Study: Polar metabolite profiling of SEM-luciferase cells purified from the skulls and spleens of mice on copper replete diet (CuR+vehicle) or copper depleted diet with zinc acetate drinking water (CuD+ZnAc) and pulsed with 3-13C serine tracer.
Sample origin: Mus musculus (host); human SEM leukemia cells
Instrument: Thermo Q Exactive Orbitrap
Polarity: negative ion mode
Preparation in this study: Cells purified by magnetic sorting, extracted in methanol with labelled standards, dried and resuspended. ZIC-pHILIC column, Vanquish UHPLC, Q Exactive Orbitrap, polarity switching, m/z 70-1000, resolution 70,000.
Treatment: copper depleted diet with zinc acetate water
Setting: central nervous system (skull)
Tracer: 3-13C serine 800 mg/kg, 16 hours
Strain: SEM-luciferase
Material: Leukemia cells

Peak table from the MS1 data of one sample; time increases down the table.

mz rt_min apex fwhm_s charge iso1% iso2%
114.937 6.35 6.4e5 26 - - -
235.047 6.35 6.1e5 24 - - -
253.034 6.35 4.8e5 20 - - -
220.120 6.35 4.3e5 22 - - -
218.023 6.35 4.2e5 6 - - -
480.091 6.35 3.9e5 10 - - -
128.011 6.35 3.8e5 16 - - -
437.076 6.35 3.8e5 18 - - -
153.992 6.35 3.5e5 10 - - -
259.005 6.35 3.4e5 9 - - -
181.015 6.35 3.0e5 23 - - -
102.028 6.35 2.5e5 21 - - -
281.029 6.35 2.3e5 8 - - -
183.030 6.37 9.6e5 22 - - -
848.609 6.37 6.1e5 61 - - -
143.035 6.37 5.7e5 30 - - -
593.119 6.37 5.1e5 24 - - -
118.999 6.37 4.7e5 29 - - -
139.004 6.37 4.5e5 25 - - -
269.213 6.37 4.4e5 78 - - -
415.010 6.37 4.3e5 28 - - -
241.036 6.37 4.0e5 26 - - -
474.088 6.37 3.5e5 21 - - -
193.012 6.37 2.8e5 17 - - -
146.025 6.37 2.4e5 11 - - -
127.004 6.39 2.4e6 17 - - -
135.046 6.39 1.4e6 40 - - -
205.160 6.39 1.3e6 63 - - -
284.269 6.39 5.2e5 67 - - -
341.173 6.39 4.9e5 9 - - -
199.171 6.39 4.6e5 62 - - -
283.069 6.39 3.7e5 13 - - -
136.994 6.39 3.7e5 36 - - -
269.132 6.39 3.6e5 60 - - -
237.125 6.39 3.5e5 47 - - -
297.245 6.39 3.2e5 29 - - -
143.072 6.39 3.2e5 29 - - -
278.061 6.39 3.2e5 22 - - -
222.983 6.39 2.7e5 29 - - -
295.068 6.39 2.3e5 14 - - -
